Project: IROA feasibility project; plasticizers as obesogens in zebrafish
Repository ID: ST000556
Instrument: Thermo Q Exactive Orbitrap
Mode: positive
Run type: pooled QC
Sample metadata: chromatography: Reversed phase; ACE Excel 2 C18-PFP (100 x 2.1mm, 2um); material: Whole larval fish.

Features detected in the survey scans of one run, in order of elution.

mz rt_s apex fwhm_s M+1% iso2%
208.990 36 3.8e4 1 - -
151.982 36 3.8e4 2 - -
93.513 36 3.6e4 4 - -
137.998 36 3.6e5 3 - -
88.465 36 2.6e5 2 - -
97.534 36 1.6e5 3 - -
94.045 36 1.4e5 3 - -
178.901 36 1.2e5 2 - -
157.973 36 1.2e5 28 - -
173.929 36 9.0e4 2 - -
123.503 36 6.8e4 3 - -
106.539 36 6.3e4 3 - -
79.516 36 6.1e4 3 - -
141.072 36 5.7e4 27 - -
242.934 36 4.9e4 2 - -
107.960 36 4.7e4 3 - -
186.019 36 4.5e4 2 - -
113.999 36 3.7e4 2 - -
162.442 36 3.6e4 1 - -
239.937 36 3.6e4 2 - -
132.981 36 3.5e4 1 - -
92.024 36 3.5e4 2 - -
130.993 36 2.2e5 2 - -
153.908 36 2.0e5 2 - -
177.957 36 1.8e5 3 - -
137.497 36 1.6e5 2 - -
187.986 36 1.5e5 7 - -
115.981 36 1.1e5 3 - -
147.989 36 1.1e5 3 - -
168.016 36 8.9e4 3 - -
102.518 36 8.0e4 4 - -
100.932 36 7.6e4 4 - -
100.533 36 4.4e4 2 - -
98.969 36 4.3e4 1 - -
171.006 36 4.2e4 2 - -
148.502 36 1.3e5 2 - -
136.495 36 1.2e5 3 - -
142.962 36 1.2e5 4 - -
135.994 36 1.1e5 2 - -
135.494 36 8.2e4 3 - -
72.009 36 8.2e4 3 - -
100.529 36 7.7e4 3 - -
234.873 36 5.1e4 3 - -
134.997 36 4.8e4 2 - -
199.997 36 3.6e4 3 - -
97.029 36 2.4e5 29 - -
140.982 36 5.3e4 3 - -
195.968 37 1.2e5 26 - -
141.978 37 8.8e4 25 - -
125.486 37 8.4e4 3 - -
193.989 37 8.2e4 30 - -
214.090 37 3.4e4 2 - -
100.076 37 3.4e4 2 - -
146.081 37 1.1e5 2 - -
164.105 37 5.1e4 2 - -
70.065 37 4.9e4 2 - -
201.993 38 1.2e5 2 - -
173.997 38 4.3e4 2 - -
158.998 38 4.0e4 1 - -
134.094 38 3.8e4 2 - -
84.081 38 6.6e4 4 - -
129.102 38 5.7e4 2 - -
217.049 38 3.4e4 1 - -
154.984 38 3.4e5 3 - -
152.946 38 1.0e5 3 - -
155.079 38 9.2e4 2 - -
185.090 38 9.2e4 2 - -
193.973 38 8.5e4 3 - -
234.915 38 7.7e4 2 - -
170.956 38 6.4e4 3 - -
113.000 38 4.8e4 3 - -
145.113 38 3.6e5 2 6 -
175.124 38 2.7e5 2 - -
204.960 38 1.6e5 3 - -
161.087 38 1.6e5 2 - -
227.138 38 1.1e5 2 - -
191.098 38 8.9e4 2 - -
108.063 38 8.3e4 4 - -
144.113 38 6.6e4 1 - -
265.114 38 6.5e4 2 - -
122.079 38 5.1e4 2 - -
331.165 38 5.0e4 1 - -
138.105 38 4.9e4 2 - -
248.139 38 4.5e4 2 - -
174.123 38 4.3e4 1 - -
227.116 38 4.0e4 1 - -
255.972 38 3.8e4 2 - -
243.111 38 3.8e4 1 - -
213.101 38 3.7e4 1 - -
159.129 39 3.0e5 2 7 -
241.000 39 2.9e5 3 - -
263.156 39 1.4e5 2 - -
249.141 39 1.4e5 2 - -
197.127 39 1.3e5 2 - -
175.103 39 1.2e5 2 - -
211.143 39 1.0e5 2 - -
308.986 39 8.8e4 2 - -
279.151 39 7.8e4 2 - -
279.130 39 6.6e4 2 - -
158.128 39 4.5e4 2 - -
315.169 39 4.4e4 2 - -
262.155 39 4.2e4 2 - -
301.153 39 4.1e4 2 - -
295.124 39 4.1e4 1 - -
177.028 39 1.3e5 2 - -
136.056 39 6.6e4 2 - -
559.101 39 6.4e4 1 - -
118.993 39 5.3e4 2 - -
107.079 39 3.4e5 3 5 -
370.109 39 3.3e5 2 - -
282.056 39 3.2e5 2 - -
423.123 39 3.2e5 1 10 -
351.044 39 3.1e5 2 7 -
194.003 39 2.7e5 2 - -
439.098 39 2.6e5 1 14 -
386.084 39 2.5e5 1 - -
422.122 39 2.1e5 2 - -
99.055 39 2.1e5 3 - -
403.059 39 2.0e5 2 - -
165.014 39 2.0e5 2 - -
256.973 39 1.8e5 3 - -
438.097 39 1.7e5 1 - -
475.138 39 1.6e5 1 16 -
491.110 39 1.5e5 1 - -
129.053 39 1.4e5 2 - -
474.137 39 1.4e5 1 - -
543.126 39 1.3e5 1 - -
119.061 39 1.3e5 3 - -
126.015 39 1.2e5 2 - -
298.030 39 1.2e5 2 - -
527.154 39 1.2e5 1 - -
317.094 39 1.2e5 1 - -
455.072 39 1.2e5 2 - -
103.019 39 1.2e5 3 - -
490.109 39 1.2e5 1 - -
526.150 39 1.2e5 1 - -
109.027 39 1.1e5 2 - -
350.045 39 1.1e5 2 - -
542.125 39 1.1e5 1 - -
595.138 39 9.9e4 1 - -
369.109 39 9.8e4 1 - -
246.017 39 9.8e4 2 - -
402.056 39 9.8e4 2 - -
241.084 39 9.8e4 2 - -
646.149 39 9.4e4 1 - -
265.082 39 9.3e4 2 - -
367.019 39 9.2e4 2 - -
647.155 39 9.0e4 1 - -
454.071 39 9.0e4 1 - -
213.068 39 8.9e4 1 - -
137.019 39 8.7e4 2 - -
262.990 39 8.6e4 2 - -
315.005 39 8.4e4 2 - -
578.165 39 8.3e4 1 - -
594.140 39 8.2e4 1 - -
630.179 39 8.2e4 1 - -
631.178 39 8.0e4 1 - -
507.087 39 7.9e4 2 - -
333.069 39 7.8e4 1 - -
361.001 39 7.4e4 2 - -
385.083 39 6.7e4 1 - -
698.168 39 6.7e4 1 - -
419.032 39 6.4e4 2 - -
558.099 39 6.3e4 1 - -
152.070 39 6.1e4 2 - -
699.166 39 5.9e4 1 - -
257.057 39 5.8e4 2 - -
226.951 39 5.8e4 3 - -
272.947 39 5.7e4 3 - -
94.048 39 5.7e4 3 - -
281.055 39 5.6e4 2 - -
105.063 39 5.5e4 3 - -
663.124 39 5.4e4 1 - -
141.989 39 5.2e4 2 - -
662.127 39 5.2e4 1 - -
74.002 39 5.0e4 2 - -
437.095 39 4.8e4 2 - -
610.112 39 4.7e4 1 - -
682.191 39 4.7e4 1 - -
213.055 39 4.6e4 2 - -
506.085 39 4.5e4 1 - -
471.043 39 4.5e4 1 - -
525.149 39 4.2e4 1 - -
645.152 39 3.9e4 1 - -
413.014 39 3.9e4 2 - -
344.026 39 3.8e4 2 - -
714.140 39 3.7e4 1 - -
177.015 39 3.7e4 1 - -
541.121 39 3.6e4 1 - -
517.121 39 3.5e4 1 - -
366.017 39 3.4e4 1 - -
137.057 39 2.0e5 2 - -
293.014 39 1.5e5 2 - -
109.041 39 9.9e4 2 - -
345.027 39 8.7e4 2 - -
109.058 39 8.0e4 4 - -
116.030 39 7.5e4 2 - -
239.999 39 7.4e4 3 - -
106.950 39 6.9e4 2 - -
421.122 39 6.6e4 2 - -
